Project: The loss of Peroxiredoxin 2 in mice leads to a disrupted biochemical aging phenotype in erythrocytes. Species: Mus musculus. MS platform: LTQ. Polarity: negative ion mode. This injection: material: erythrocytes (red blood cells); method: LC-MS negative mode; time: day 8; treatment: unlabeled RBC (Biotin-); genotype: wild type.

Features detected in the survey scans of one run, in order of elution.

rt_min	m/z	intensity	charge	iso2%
6.49	523.8	1.5e3	-	-
6.49	481.5	1.2e3	-	-
6.49	594.7	1.1e3	-	-
6.49	499.8	9.8e2	-	-
6.49	394.7	9.3e2	-	-
6.49	292.5	9.2e2	-	-
6.49	351.5	2.1e3	-	-
6.49	302.3	1.7e3	-	-
6.49	424.5	1.2e3	-	-
6.50	267.1	2.2e3	-	-
6.50	353.1	1.5e3	-	-
6.50	489.2	1.2e3	-	-
6.50	450.0	1.1e3	-	-
6.50	476.2	9.9e2	-	-
6.50	578.4	9.7e2	-	-
6.51	275.8	1.3e3	-	-
6.51	434.7	1.1e3	-	-
6.51	296.2	9.5e2	-	-
6.52	350.7	2.5e3	-	-
6.52	340.3	1.6e3	-	-
6.52	355.0	1.6e3	-	-
6.52	423.2	1.0e3	-	-
6.52	288.0	1.8e3	-	-
6.52	315.1	1.6e3	-	-
6.52	428.5	1.0e3	-	-
6.52	373.4	1.0e3	-	-
6.52	327.5	9.9e2	-	-
6.52	379.7	9.8e2	-	-
6.52	538.6	9.5e2	-	-
6.53	364.2	3.6e3	-	-
6.53	351.2	1.9e3	-	-
6.53	492.7	1.2e3	-	-
6.54	344.8	1.4e3	1	-
6.54	431.1	1.3e3	-	-
6.55	441.3	1.1e3	-	-
6.56	358.0	1.1e3	1	-
6.56	478.1	9.4e2	-	-
6.57	426.0	1.2e3	-	-
6.58	245.1	2.7e3	-	-
6.58	266.5	1.3e3	-	-
6.58	212.2	4.0e3	-	-
6.58	202.2	1.8e3	-	-
6.58	329.1	1.6e3	-	-
6.58	248.1	1.4e3	-	-
6.58	378.5	1.2e3	-	-
6.58	268.2	9.8e2	-	-
6.59	120.3	3.9e3	-	-
6.59	315.6	2.7e3	-	-
6.59	362.9	1.3e3	-	-
6.59	492.1	9.6e2	-	-
6.61	312.3	1.5e3	-	-
6.61	479.1	9.8e2	-	-
6.62	287.2	2.8e3	-	-
6.62	328.6	1.4e3	-	-
6.62	370.5	1.0e3	-	-
6.63	273.4	1.4e3	-	-
6.63	372.2	1.2e3	-	-
6.64	315.9	1.7e3	-	-
6.64	406.9	1.2e3	-	-
6.64	327.1	1.1e3	-	-
6.65	302.4	1.4e3	-	-
6.65	338.7	1.2e3	-	-
6.65	379.8	1.0e3	-	-
6.66	266.2	9.9e2	-	-
6.67	218.3	1.7e3	-	-
6.67	332.7	1.1e3	-	-
6.68	246.0	4.9e3	-	-
6.68	350.3	1.6e3	-	-
6.68	259.9	1.2e3	-	-
6.72	379.3	9.3e2	-	-
6.73	194.1	2.3e3	-	-
6.73	274.2	1.6e3	-	-
6.75	266.6	1.2e3	-	-
6.75	315.3	1.1e3	-	-
6.76	363.2	1.2e3	-	-
6.77	273.0	1.2e3	-	-
6.79	344.6	1.2e3	1	-
6.80	258.3	1.4e3	-	-
6.80	329.9	1.0e3	-	-
6.80	370.8	9.6e2	-	-
6.80	328.7	1.4e3	-	-
6.80	238.5	1.2e3	-	-
6.81	333.5	1.2e3	-	-
6.81	338.5	9.9e2	-	-
6.82	282.2	1.0e3	-	-
6.82	365.3	9.7e2	-	-
6.83	372.7	1.3e3	-	-
6.83	218.1	1.2e3	-	-
6.84	455.0	9.9e2	-	-
6.86	272.6	1.0e3	-	-
6.86	329.0	9.6e2	-	-
6.86	266.7	1.1e3	-	-
6.86	258.3	1.1e3	-	-
6.87	288.0	1.3e3	-	-
6.88	174.2	1.3e3	-	-
6.89	373.6	1.0e3	-	-
6.90	362.7	1.0e3	-	-
6.92	282.3	1.3e3	-	-
6.94	315.9	1.4e3	-	-
6.97	302.4	1.1e3	-	-
